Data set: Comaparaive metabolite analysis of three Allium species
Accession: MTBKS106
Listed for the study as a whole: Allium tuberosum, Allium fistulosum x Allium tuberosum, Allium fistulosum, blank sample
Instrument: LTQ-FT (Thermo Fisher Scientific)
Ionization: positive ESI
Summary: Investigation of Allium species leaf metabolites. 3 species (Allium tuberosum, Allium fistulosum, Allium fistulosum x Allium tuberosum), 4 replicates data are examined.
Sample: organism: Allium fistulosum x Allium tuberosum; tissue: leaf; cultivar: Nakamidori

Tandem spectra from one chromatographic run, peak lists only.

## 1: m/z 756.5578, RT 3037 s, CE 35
375.2668  0.143
478.4682  0.464
496.3953  0.410
500.3777  1.000
504.4967  0.122
518.2553  0.190
534.3500  0.133
545.2532  0.140
573.1390  0.169
582.4681  0.355
697.7878  0.165
707.4634  0.223
711.2272  0.128
735.0654  0.139

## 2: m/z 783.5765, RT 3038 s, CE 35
343.1084  0.170
406.1108  0.065
462.3275  0.065
502.4077  1.000
503.3870  0.287
504.5361  0.113
519.5433  0.094
520.5530  0.287
521.5347  0.095
560.3189  0.066
599.5075  0.091
655.4499  0.130
747.5074  0.102
748.4656  0.076

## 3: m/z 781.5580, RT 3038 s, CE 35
320.3559  0.265
487.4214  0.201
500.4301  1.000
501.4380  0.692
502.4554  0.911
503.4282  0.272
518.2451  0.576
519.4004  0.234
520.2278  0.419
521.2564  0.278
721.3022  0.281
745.6151  0.391
764.4881  0.268
765.2940  0.443

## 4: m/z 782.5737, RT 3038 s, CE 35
282.8265  0.287
394.3038  0.132
432.8464  0.091
456.0114  0.111
500.4479  0.244
501.6906  0.256
502.4156  1.000
503.5676  0.293
520.2617  0.557
599.3842  0.116
641.4263  0.160
698.4522  0.094
746.7737  0.243
764.5768  0.146

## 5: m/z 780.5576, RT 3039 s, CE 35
281.0254  0.204
287.2522  0.142
431.1759  0.188
443.2729  0.177
446.4008  0.206
500.4866  1.000
502.3240  0.930
505.7094  0.225
518.4845  0.536
520.4666  0.195
597.4698  0.386
612.9219  0.363
720.9601  0.157
735.4714  0.263

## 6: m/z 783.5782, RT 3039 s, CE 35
325.0529  0.064
443.2705  0.050
446.1057  0.188
502.3485  1.000
503.3376  0.050
504.7147  0.080
520.2336  0.557
542.1241  0.073
596.3417  0.184
609.5421  0.160
642.4380  0.066
668.4660  0.107
711.9624  0.084
747.4254  0.174

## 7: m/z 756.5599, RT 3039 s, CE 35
335.1740  0.384
403.0365  0.290
449.4370  0.352
457.1597  0.235
496.2974  0.977
500.3187  1.000
545.6920  0.340
628.2701  0.326
651.1262  0.275
685.3650  0.337
731.5259  0.358
734.8406  0.539
738.4384  0.294
739.4900  0.678

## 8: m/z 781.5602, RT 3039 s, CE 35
491.7466  0.261
500.4020  0.828
501.3851  0.265
502.3430  1.000
503.2574  0.353
518.0757  0.299
519.6585  0.160
520.5843  0.411
553.7534  0.279
597.6202  0.259
719.2813  0.186
721.2981  0.303
745.2855  0.225
765.0396  0.226

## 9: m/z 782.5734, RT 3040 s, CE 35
328.9127  0.156
385.4597  0.170
403.2508  0.151
443.1677  0.124
491.4184  0.157
500.6501  0.109
502.3906  0.806
503.5121  0.161
518.4563  0.244
520.4000  1.000
569.0896  0.118
699.4262  0.122
763.6841  0.167
764.9886  0.272

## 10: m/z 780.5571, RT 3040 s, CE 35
281.7930  0.202
317.2535  0.360
500.3794  1.000
502.3799  0.908
506.7000  0.197
518.2528  0.510
520.2574  0.725
559.5602  0.380
597.4560  0.281
624.8576  0.512
721.4343  0.418
723.3462  0.372
744.9090  0.232
764.1640  0.553

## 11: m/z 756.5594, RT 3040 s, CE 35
478.4861  0.416
496.3033  0.295
500.4296  1.000
502.3325  0.194
518.4447  0.127
542.9844  0.112
609.0513  0.118
624.2989  0.146
673.2130  0.166
701.0984  0.126
723.7336  0.128
725.1227  0.288
731.4555  0.213
733.7137  0.118

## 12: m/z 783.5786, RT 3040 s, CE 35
342.1336  0.147
491.2522  0.213
500.6019  0.110
502.3374  1.000
503.5956  0.112
520.4698  0.592
521.4905  0.247
546.1799  0.106
747.4801  0.174
748.6537  0.165
750.6806  0.127
752.1238  0.247
764.9880  0.157
765.8143  0.156

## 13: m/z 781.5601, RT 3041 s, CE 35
500.2753  1.000
502.4286  0.984
503.3927  0.473
518.3215  0.491
520.3646  0.227
582.2358  0.124
597.5402  0.172
673.2891  0.164
721.7113  0.348
747.2552  0.278
748.3829  0.128
762.7914  0.183
763.4883  0.144
765.3012  0.656

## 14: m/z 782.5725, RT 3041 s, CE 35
338.1665  0.152
444.4482  0.219
448.9078  0.127
500.2983  0.160
501.1885  0.160
502.3818  1.000
503.4362  0.134
506.9399  0.169
520.2260  0.356
560.2094  0.151
722.4505  0.146
723.4804  0.246
744.4310  0.108
766.3411  0.341

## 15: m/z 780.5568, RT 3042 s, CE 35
500.4250  1.000
502.3442  0.296
503.6046  0.091
518.4073  0.180
522.6462  0.098
624.9885  0.165
673.6813  0.133
694.9815  0.121
720.0967  0.278
744.5941  0.092
747.4485  0.171
749.4134  0.139
764.1423  0.168
771.4416  0.092

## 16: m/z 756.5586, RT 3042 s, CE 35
335.2402  0.271
415.2127  0.174
422.1946  0.153
478.2097  0.659
496.5252  1.000
500.3657  0.936
545.5019  0.191
547.9684  0.522
678.4540  0.144
712.3494  0.141
720.2664  0.217
724.9477  0.312
731.0294  0.180
732.4339  0.150

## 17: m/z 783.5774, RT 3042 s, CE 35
363.9873  0.093
500.2593  0.176
502.3594  1.000
503.4435  0.183
504.5380  0.187
520.4222  0.365
521.2692  0.110
522.6855  0.059
586.6804  0.050
605.4174  0.071
613.7099  0.089
642.4232  0.107
723.5281  0.083
747.4451  0.054

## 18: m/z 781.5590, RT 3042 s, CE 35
323.9519  0.111
409.0600  0.097
500.3343  0.333
502.2501  1.000
503.4172  0.145
518.4792  0.449
519.8033  0.325
520.4883  0.350
675.0595  0.098
721.2959  0.255
735.3110  0.099
762.5766  0.116
763.4072  0.239
764.5659  0.179

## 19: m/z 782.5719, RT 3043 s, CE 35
283.1555  0.141
325.3730  0.063
500.1502  0.111
501.4289  0.342
502.4596  0.738
503.5579  0.136
519.5034  0.250
520.3293  1.000
583.7889  0.064
599.5498  0.107
604.7874  0.108
615.4086  0.062
620.4182  0.127
746.9336  0.074

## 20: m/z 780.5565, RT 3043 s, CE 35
318.3818  0.281
375.0612  0.229
479.2552  0.443
486.0402  0.242
500.3035  1.000
501.6550  0.338
502.3073  0.488
518.2964  0.574
520.4194  0.384
572.1320  0.251
596.4678  0.228
720.3757  0.803
721.3317  0.237
764.3919  0.714

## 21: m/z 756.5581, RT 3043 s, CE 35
343.7216  0.426
478.5838  0.761
494.3669  0.235
496.1169  0.685
497.5812  0.200
500.4399  1.000
503.2311  0.218
504.2247  0.291
519.2366  0.308
576.5570  0.218
613.4620  0.364
720.2220  0.308
731.0878  0.373
739.5713  0.263

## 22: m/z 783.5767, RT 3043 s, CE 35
361.0299  0.099
366.2672  0.160
478.4602  0.071
502.3593  1.000
503.3671  0.466
520.2682  0.288
521.4935  0.115
549.0333  0.160
599.7907  0.079
619.4553  0.077
642.4158  0.113
644.2984  0.087
707.9987  0.145
746.9645  0.224

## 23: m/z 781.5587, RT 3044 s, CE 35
427.5181  0.194
436.0226  0.194
500.2791  1.000
502.2108  0.863
503.5464  0.214
518.2703  0.404
519.3120  0.160
520.3612  0.353
521.4686  0.223
544.7375  0.241
597.4303  0.212
658.0325  0.224
736.0344  0.176
764.8076  0.547

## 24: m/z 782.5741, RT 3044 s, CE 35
397.4429  0.106
411.0756  0.140
464.2719  0.130
502.3181  1.000
519.1169  0.148
520.2035  0.523
521.6025  0.241
547.9698  0.176
565.4217  0.148
585.2685  0.142
649.5782  0.157
706.3883  0.120
740.0782  0.288
764.0502  0.154

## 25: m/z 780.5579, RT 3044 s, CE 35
283.0941  0.305
500.4114  1.000
501.2266  0.524
502.4224  0.988
506.9316  0.426
518.2914  0.268
520.3530  0.664
637.4585  0.240
640.5323  0.499
663.5317  0.309
720.2886  0.723
721.2847  0.388
743.7401  0.506
744.6873  0.300

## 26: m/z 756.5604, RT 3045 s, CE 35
478.4533  0.113
488.2388  0.112
496.3110  0.302
500.3356  1.000
553.7478  0.135
573.4863  0.095
575.7094  0.175
615.0344  0.064
616.3948  0.099
712.4295  0.090
714.5551  0.068
728.4324  0.126
738.4144  0.107
754.1064  0.077

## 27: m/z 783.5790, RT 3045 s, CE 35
443.3610  0.100
499.1050  0.106
501.3454  0.147
502.4402  1.000
503.4781  0.207
505.4302  0.097
520.3170  0.502
522.4194  0.091
556.2833  0.088
637.3797  0.109
658.5500  0.094
671.4172  0.117
747.3563  0.198
764.8942  0.326

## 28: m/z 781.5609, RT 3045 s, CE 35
432.2382  0.114
500.2331  0.240
501.1863  0.376
502.5287  1.000
518.4183  0.436
520.3932  0.114
598.2783  0.192
639.6829  0.078
721.4479  0.119
722.4219  0.082
728.9676  0.132
745.3361  0.158
747.3499  0.253
764.4311  0.086

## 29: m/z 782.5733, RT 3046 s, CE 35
369.3082  0.074
370.2617  0.062
413.2389  0.081
446.3046  0.081
502.3901  1.000
508.0544  0.208
520.2609  0.229
553.6949  0.319
599.2064  0.205
621.2379  0.056
641.5632  0.088
725.4421  0.214
764.0286  0.060
765.8987  0.056

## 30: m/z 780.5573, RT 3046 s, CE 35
324.9839  0.302
344.8438  0.264
500.0122  0.393
502.2958  1.000
506.8469  0.350
518.4395  0.893
520.5587  0.402
553.2634  0.317
595.6190  0.228
720.2488  0.731
721.1857  0.578
733.2702  0.221
744.6306  0.437
763.7366  0.425

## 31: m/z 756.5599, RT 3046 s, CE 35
419.4877  0.112
471.3306  0.132
478.2914  0.353
496.3312  0.190
500.2999  1.000
501.8868  0.127
502.5733  0.350
529.3166  0.192
597.2919  0.115
731.3143  0.333
732.6185  0.148
733.5239  0.110
738.2797  0.351
741.2596  0.239

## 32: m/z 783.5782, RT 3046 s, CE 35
333.2221  0.133
500.3854  0.107
502.4767  1.000
503.4539  0.209
504.2589  0.138
519.4032  0.136
520.3140  0.500
521.3616  0.193
522.0897  0.145
568.0439  0.082
585.1721  0.214
599.4390  0.244
746.9724  0.104
767.7161  0.105

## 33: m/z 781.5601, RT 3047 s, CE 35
500.1054  0.454
500.7256  0.354
501.6599  0.331
502.3903  1.000
503.3132  0.414
518.4065  0.556
520.2330  0.496
521.2814  0.258
597.3537  0.299
721.1397  0.247
721.9218  0.271
748.4228  0.285
749.7756  0.196
764.3814  0.275

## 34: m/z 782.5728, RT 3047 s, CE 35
328.7555  0.116
378.7088  0.033
502.4482  1.000
503.5316  0.115
518.2649  0.041
519.5286  0.059
520.4174  0.402
521.6771  0.129
673.6186  0.100
722.7409  0.210
752.8879  0.100
763.5229  0.191
764.2155  0.035

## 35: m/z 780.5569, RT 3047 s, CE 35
359.4165  0.109
463.0500  0.096
497.3029  0.146
500.3476  1.000
502.3406  0.510
518.4323  0.519
520.2405  0.195
597.3078  0.113
636.5943  0.098
640.4286  0.156
720.5001  0.290
744.5645  0.376
762.5374  0.102
764.1760  0.112

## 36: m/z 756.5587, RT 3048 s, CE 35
478.0891  0.269
496.5435  0.374
500.3347  1.000
503.2551  0.206
516.4916  0.100
518.3213  0.124
615.3167  0.088
653.9546  0.125
697.6389  0.105
710.3482  0.234
712.4897  0.127
723.7535  0.169
731.3341  0.105
737.9395  0.180

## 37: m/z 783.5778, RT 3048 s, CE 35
249.1303  0.107
477.3124  0.112
497.8854  0.120
502.4243  1.000
503.5604  0.360
504.2830  0.113
520.3834  0.452
521.5510  0.156
527.3989  0.079
599.3511  0.105
685.4675  0.173
736.6158  0.160
747.1705  0.303
765.5515  0.138

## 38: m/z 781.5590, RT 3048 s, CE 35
500.2123  0.403
501.4267  0.309
502.4532  1.000
503.4560  0.160
518.0924  0.235
520.2329  0.625
521.4338  0.150
572.1962  0.131
596.9297  0.151
597.6685  0.144
648.9147  0.165
711.6769  0.167
721.3625  0.372
748.1654  0.116

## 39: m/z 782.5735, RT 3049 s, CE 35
502.3471  1.000
503.2505  0.180
505.6531  0.157
519.8653  0.271
520.5971  0.791
522.2225  0.146
554.3857  0.417
573.5446  0.124
590.0494  0.200
599.5837  0.250
658.6572  0.277
714.8057  0.261
733.1768  0.127
746.5184  0.153

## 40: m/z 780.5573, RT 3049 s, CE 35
283.0540  0.458
392.8186  0.404
500.3467  0.784
502.4305  1.000
518.4752  0.390
520.3256  0.858
543.3339  0.728
640.3173  0.518
720.6659  0.484
721.4183  0.442
744.3915  0.924
750.5040  0.462
757.8492  0.584
764.0443  0.375

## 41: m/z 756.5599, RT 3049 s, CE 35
375.4420  0.366
398.1683  0.175
403.4125  0.335
453.3530  0.208
478.3792  0.507
496.3483  0.457
500.4703  1.000
518.2048  0.175
545.2885  0.218
576.4573  0.187
588.4177  0.158
627.8235  0.192
718.4269  0.363
731.0557  0.492

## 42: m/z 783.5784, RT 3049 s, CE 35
354.3569  0.140
487.7408  0.062
500.3834  0.152
502.3913  1.000
503.2117  0.072
519.8875  0.151
520.6102  0.217
521.4322  0.109
559.9319  0.131
599.8347  0.144
747.1776  0.092
749.4482  0.107
764.9549  0.079
765.9404  0.073

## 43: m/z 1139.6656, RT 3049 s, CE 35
1010.5558  0.040
1081.6216  1.000
1082.6218  0.110
1121.6030  0.385
1122.7404  0.041

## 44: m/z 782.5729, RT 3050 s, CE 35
356.9921  0.053
374.3026  0.076
500.5887  0.119
501.4732  0.171
502.3170  0.494
503.4616  0.155
519.8065  0.126
520.4182  1.000
521.4620  0.070
599.3272  0.064
698.5270  0.092
699.7975  0.085
748.4090  0.089
753.3104  0.068

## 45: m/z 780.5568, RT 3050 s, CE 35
478.3143  0.211
498.3473  0.240
500.4966  1.000
502.4324  0.746
518.2837  0.311
520.4141  0.364
617.7598  0.215
720.4299  0.655
722.7679  0.275
728.3798  0.272
733.3081  0.292
748.4056  0.251
756.3220  0.226
764.5821  0.206

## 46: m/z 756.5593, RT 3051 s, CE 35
335.3839  0.237
478.4682  0.214
496.2975  0.785
500.3412  1.000
502.5610  0.225
503.4773  0.185
529.4798  0.262
563.6369  0.126
573.5134  0.197
615.8785  0.203
642.7359  0.448
674.9055  0.173
731.2548  0.657
738.5665  0.160

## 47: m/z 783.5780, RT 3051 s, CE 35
366.9722  0.260
502.3143  1.000
503.4642  0.634
520.1956  0.828
521.2451  0.329
542.0851  0.261
561.1882  0.155
615.5891  0.100
627.0099  0.122
666.9702  0.100
747.3284  0.435
751.5431  0.147
764.6633  0.094
765.5098  0.237

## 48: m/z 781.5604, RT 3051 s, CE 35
468.8112  0.092
500.2250  0.862
501.2381  0.124
502.4197  0.812
518.3031  1.000
520.4159  0.410
549.2780  0.201
597.7916  0.239
606.4301  0.108
707.2657  0.157
721.5510  0.363
722.8016  0.156
745.8419  0.117
764.6547  0.109

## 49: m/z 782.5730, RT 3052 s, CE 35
282.1410  0.156
337.0722  0.292
501.1521  0.470
502.4034  1.000
504.5258  0.243
520.1107  0.729
520.8036  0.287
598.1038  0.166
709.2693  0.295
722.1180  0.232
722.8245  0.395
723.5347  0.246
750.1586  0.192
765.1335  0.242

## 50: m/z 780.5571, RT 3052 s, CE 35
477.2359  0.252
500.4691  1.000
502.3655  0.539
504.6823  0.200
518.4561  0.610
520.2798  0.300
522.6027  0.184
578.7786  0.217
597.4141  0.184
720.3329  0.422
721.4095  0.169
733.8897  0.151
744.5610  0.274
747.6450  0.116

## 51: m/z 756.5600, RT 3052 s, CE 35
307.0150  0.143
309.3658  0.211
462.4477  0.079
478.3665  0.486
496.2209  1.000
500.3669  0.819
502.4436  0.345
509.8781  0.139
573.4664  0.232
575.5997  0.169
728.6256  0.099
731.4656  0.224
738.5406  0.308
739.7810  0.133

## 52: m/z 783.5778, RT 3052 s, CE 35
319.7054  0.121
361.2664  0.145
366.2383  0.151
502.4214  1.000
503.3115  0.182
506.5645  0.125
520.3875  0.786
521.2505  0.204
599.5782  0.114
609.5833  0.105
653.8044  0.113
683.5160  0.184
747.1895  0.267
765.7407  0.170

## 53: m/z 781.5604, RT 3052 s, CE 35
419.1497  0.168
484.8266  0.168
500.4443  0.725
501.5084  0.608
502.3049  1.000
503.1988  0.439
518.4129  0.424
519.4090  0.188
520.3671  0.836
597.3975  0.165
690.4989  0.145
721.3835  0.280
722.4844  0.162
737.9095  0.284

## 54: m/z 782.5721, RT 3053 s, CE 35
284.1396  0.086
446.3181  0.068
500.6887  0.081
502.2711  1.000
503.3824  0.108
519.9368  0.259
520.7507  0.218
522.3278  0.082
553.7120  0.218
559.9833  0.063
599.6941  0.154
682.3276  0.103
703.6303  0.113
722.3917  0.050

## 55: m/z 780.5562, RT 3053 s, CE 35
283.2538  0.256
500.4294  1.000
501.8510  0.508
502.4792  0.509
518.3051  0.572
520.2857  0.572
553.4130  0.639
557.9362  0.356
617.8008  0.347
639.3386  0.250
720.3074  0.520
721.4171  0.935
744.5534  0.327
749.4568  0.529

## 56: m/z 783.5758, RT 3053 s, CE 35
309.9541  0.118
407.0065  0.234
502.4689  1.000
503.5692  0.200
504.4855  0.125
520.3201  0.988
521.5321  0.215
558.5627  0.211
572.1824  0.128
599.4570  0.159
617.2188  0.173
619.7053  0.147
688.9924  0.160
747.0846  0.738

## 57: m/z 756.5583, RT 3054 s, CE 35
301.1810  0.112
414.3091  0.102
447.2132  0.151
452.9093  0.101
496.3234  0.210
497.3232  0.229
500.1896  1.000
502.3397  0.427
573.4086  0.139
646.5206  0.130
731.0925  0.868
732.7279  0.168
736.5037  0.132
739.6655  0.120

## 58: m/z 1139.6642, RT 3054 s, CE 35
1010.5082  0.041
1053.6323  0.034
1081.5984  1.000
1082.6755  0.077
1121.5895  0.349
1122.7000  0.039

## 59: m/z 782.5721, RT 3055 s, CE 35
266.1190  0.126
372.2440  0.164
377.6654  0.148
379.7366  0.192
501.3391  0.162
502.2786  1.000
518.9339  0.165
520.3130  0.498
521.4695  0.145
550.7817  0.316
553.6518  0.277
746.4008  0.181
751.2917  0.109
764.5485  0.435

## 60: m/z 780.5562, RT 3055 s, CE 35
356.4321  0.166
425.9080  0.176
487.0865  0.098
500.4036  1.000
502.3581  0.592
505.8569  0.270
518.4706  0.372
520.4858  0.316
693.6435  0.137
721.4458  0.583
724.5450  0.107
737.6316  0.176
748.0104  0.256
763.6053  0.092

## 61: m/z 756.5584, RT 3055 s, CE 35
235.0958  0.281
285.2834  0.514
374.4100  0.793
431.2004  0.298
445.3452  0.372
478.3102  0.490
496.3066  1.000
499.9276  0.439
500.5624  0.912
502.3885  0.640
503.4004  0.330
710.3623  0.482
731.4237  0.438
732.3946  0.753

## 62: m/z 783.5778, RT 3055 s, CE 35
240.1485  0.081
436.1221  0.151
468.9726  0.136
500.3951  0.111
502.2900  1.000
503.3981  0.479
520.4691  0.286
521.3657  0.117
560.2256  0.100
574.5268  0.084
612.1045  0.126
741.3900  0.092
747.1334  0.553
765.3492  0.099

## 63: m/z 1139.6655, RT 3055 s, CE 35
1010.4873  0.043
1081.5583  1.000
1082.6791  0.094
1111.5936  0.030
1121.5920  0.366
1122.5895  0.038

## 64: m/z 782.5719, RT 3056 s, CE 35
340.3692  0.173
374.7527  0.207
473.3209  0.132
500.3044  0.114
501.5444  0.325
502.3272  0.802
508.0457  0.152
520.3298  1.000
521.2904  0.190
641.5266  0.137
731.2354  0.112
746.6290  0.148
750.9857  0.227
764.4747  0.200

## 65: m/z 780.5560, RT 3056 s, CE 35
344.0399  0.115
463.2159  0.142
500.3544  1.000
502.3991  0.694
518.1447  0.100
523.5304  0.186
542.6507  0.108
597.4848  0.109
681.2305  0.172
719.9768  0.291
721.3500  0.503
735.2155  0.161
748.1884  0.212
765.0377  0.205

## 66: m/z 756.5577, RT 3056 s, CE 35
273.2895  0.169
478.3712  0.198
489.1584  0.076
496.5463  0.248
497.3060  0.308
500.3498  1.000
501.9960  0.122
510.3183  0.162
518.2305  0.079
538.6503  0.081
616.7684  0.097
731.3986  0.679
738.0806  0.217
738.7254  0.239

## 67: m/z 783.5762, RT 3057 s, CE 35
443.1736  0.105
502.2910  1.000
503.3154  0.423
520.3813  0.991
521.5049  0.347
535.0335  0.221
543.5601  0.142
545.3954  0.126
547.3661  0.396
600.3697  0.148
615.2689  0.106
703.7954  0.178
724.3502  0.219
747.3121  0.728

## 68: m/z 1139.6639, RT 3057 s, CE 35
1010.5660  0.038
1053.6664  0.031
1081.5656  1.000
1082.6188  0.073
1111.5825  0.033
1121.5736  0.405

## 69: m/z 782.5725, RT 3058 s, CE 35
326.4035  0.129
343.3080  0.244
502.4216  1.000
503.3102  0.147
520.2540  0.505
521.1250  0.111
531.4562  0.116
533.0879  0.218
542.5089  0.170
620.3627  0.182
691.7801  0.122
718.1086  0.247
722.1569  0.118
732.5904  0.122

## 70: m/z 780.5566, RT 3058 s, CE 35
281.1062  0.229
453.4941  0.208
478.7573  0.426
500.4249  1.000
502.5226  0.869
518.2865  0.244
520.4546  0.531
597.4774  0.888
645.0207  0.192
663.2261  0.199
720.1057  0.441
721.1249  0.398
744.6442  0.358
762.4906  0.217

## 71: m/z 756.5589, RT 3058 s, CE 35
397.3016  0.232
443.3838  0.114
445.3531  0.132
478.4102  0.445
496.4597  0.864
497.1765  0.229
500.4396  1.000
501.3073  0.137
545.2490  0.186
549.4833  0.116
597.6342  0.118
729.0883  0.309
731.2267  0.661
738.5169  0.404

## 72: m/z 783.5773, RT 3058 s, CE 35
335.3260  0.095
411.1341  0.097
502.3795  1.000
503.2971  0.132
520.2605  0.546
521.4692  0.095
543.8170  0.076
545.3658  0.060
575.1826  0.072
599.4018  0.218
722.7410  0.080
737.2515  0.061
747.4656  0.224
764.3637  0.076

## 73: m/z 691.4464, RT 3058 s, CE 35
267.3232  0.109
269.2117  0.051
335.2440  0.069
339.1913  0.049
351.2997  0.068
369.1620  0.088
387.2741  0.055
443.3177  0.053
461.3656  0.057
529.3301  0.557
547.4380  0.109
637.3067  0.163
655.4303  0.302
673.3076  1.000

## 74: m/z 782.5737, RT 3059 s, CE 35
281.0871  0.141
285.2300  0.116
355.2122  0.112
447.7183  0.214
502.2887  0.942
520.2850  1.000
521.1467  0.109
548.5834  0.168
559.2430  0.112
572.3574  0.169
583.4857  0.151
599.2635  0.160
731.2269  0.121
764.6689  0.114

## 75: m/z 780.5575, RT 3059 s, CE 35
283.0243  0.319
357.6703  0.175
500.4778  0.440
502.3884  1.000
518.1800  0.807
520.4596  0.379
527.5613  0.183
581.2233  0.198
596.7886  0.240
597.4359  0.236
744.6724  0.703
749.9568  0.281
762.7896  0.254
763.9034  0.201

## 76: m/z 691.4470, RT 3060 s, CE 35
267.2079  0.099
269.1401  0.067
335.2825  0.096
337.3787  0.062
369.3425  0.062
387.3441  0.056
461.2813  0.061
527.3825  0.078
529.3527  0.610
547.4363  0.120
637.3597  0.194
655.4248  0.360
672.7665  0.063
673.4526  1.000

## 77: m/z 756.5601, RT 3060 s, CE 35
261.1735  0.137
285.2464  0.197
337.0858  0.157
477.7018  0.134
485.0255  0.193
496.3477  0.200
500.3857  1.000
501.1357  0.254
502.4709  0.471
529.2842  0.237
556.5529  0.190
617.0062  0.165
731.3553  0.978
732.3439  0.589

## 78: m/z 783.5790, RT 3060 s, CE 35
325.2015  0.088
502.3209  1.000
503.4456  0.240
520.3522  0.669
521.3412  0.188
599.3256  0.052
663.8254  0.139
669.3490  0.051
723.3801  0.052
731.3295  0.062
747.2560  0.149
751.5406  0.056
765.2327  0.056
767.3286  0.049

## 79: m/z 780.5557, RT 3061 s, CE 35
297.0364  0.116
431.0050  0.177
500.4788  1.000
502.3979  0.667
503.3605  0.462
518.3701  0.625
520.3660  0.171
571.6635  0.277
599.3919  0.149
668.6208  0.142
681.4768  0.278
721.3939  0.393
730.0899  0.128
763.7681  0.218

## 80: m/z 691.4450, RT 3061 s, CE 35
267.3180  0.080
269.2292  0.069
335.2263  0.077
337.3564  0.069
369.2197  0.101
461.2441  0.057
473.2703  0.052
527.4036  0.059
529.4164  0.486
547.3218  0.120
619.4940  0.070
637.4193  0.129
655.3787  0.343
673.2790  1.000

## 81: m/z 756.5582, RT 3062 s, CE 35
337.1037  0.115
376.9518  0.150
443.3453  0.184
478.3718  0.211
496.4417  0.470
500.4275  0.917
531.3397  0.200
591.8660  0.095
731.4547  1.000
732.5640  0.109
736.5579  0.126
737.2962  0.176
738.6287  0.213
740.3056  0.087

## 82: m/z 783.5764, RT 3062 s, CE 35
444.9597  0.079
469.4908  0.094
502.3315  1.000
503.3268  0.160
504.5403  0.072
520.3057  0.320
521.5337  0.090
599.5789  0.253
600.5914  0.073
642.5649  0.099
669.7168  0.064
701.2903  0.081
747.2704  0.273
764.4702  0.085

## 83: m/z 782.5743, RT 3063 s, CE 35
359.0551  0.227
366.4094  0.208
393.4004  0.178
427.6688  0.602
431.2360  0.120
502.1787  0.530
518.5082  0.174
520.4116  1.000
535.5007  0.150
540.0088  0.168
599.5060  0.196
651.9185  0.186
722.6517  0.154
764.8110  0.443

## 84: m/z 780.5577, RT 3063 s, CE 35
330.9410  0.209
379.2672  0.269
434.4767  0.144
463.5468  0.152
500.3867  0.412
501.0702  0.245
502.2988  1.000
518.3447  0.234
520.2505  0.658
582.7150  0.176
597.5771  0.444
697.6136  0.225
721.5865  0.293
748.5249  0.166

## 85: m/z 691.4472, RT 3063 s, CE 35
267.1634  0.077
269.1606  0.055
335.3264  0.072
351.2954  0.049
369.2079  0.055
413.1396  0.042
479.4344  0.044
527.3380  0.056
529.3759  0.497
547.3455  0.090
613.3823  0.066
637.4484  0.145
655.4380  0.355
673.3369  1.000

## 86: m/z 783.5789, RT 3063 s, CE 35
382.9916  0.142
484.1878  0.183
500.5516  0.249
502.2034  0.925
503.2517  0.142
520.3290  1.000
528.5865  0.122
567.4498  0.214
726.8643  0.125
732.4850  0.368
746.9978  0.978
747.6668  0.294
766.3560  0.120
767.4343  0.169

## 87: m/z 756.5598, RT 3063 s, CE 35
335.3043  0.163
397.2019  0.129
478.2979  0.186
496.4880  0.441
497.4625  0.228
500.4014  1.000
502.2466  0.155
510.7910  0.123
513.6720  0.093
650.0705  0.074
674.4565  0.095
730.9114  0.284
731.5887  0.298
738.5912  0.312

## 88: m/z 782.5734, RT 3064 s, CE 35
495.4434  0.132
497.6740  0.232
502.3994  1.000
519.2396  0.217
520.5370  0.793
522.6032  0.066
544.3899  0.215
630.3533  0.107
641.6695  0.109
708.3266  0.145
722.1708  0.172
736.2905  0.059
751.7248  0.155
764.5782  0.162

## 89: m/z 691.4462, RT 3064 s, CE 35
267.1769  0.061
269.2389  0.051
335.3599  0.050
337.2531  0.059
369.3784  0.051
387.2557  0.049
527.4798  0.044
529.5016  0.570
545.3926  0.045
547.3377  0.090
613.2697  0.093
637.4274  0.150
655.3378  0.313
673.3519  1.000

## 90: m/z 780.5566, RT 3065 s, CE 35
275.0710  0.329
359.0175  0.195
431.2986  0.171
478.4180  0.237
500.4006  0.740
502.0771  1.000
518.7490  0.197
520.4802  0.574
625.0095  0.274
697.1564  0.274
743.9852  0.185
744.8204  0.455
760.6235  0.225
762.6400  0.164

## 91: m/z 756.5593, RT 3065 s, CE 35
375.7786  0.351
380.1423  0.233
439.4394  0.341
478.5233  0.526
496.5289  0.486
500.4045  1.000
502.7208  0.424
510.6845  0.582
530.3081  0.292
618.0211  0.440
699.1130  0.327
724.6447  0.264
731.1600  0.544
738.1918  0.578
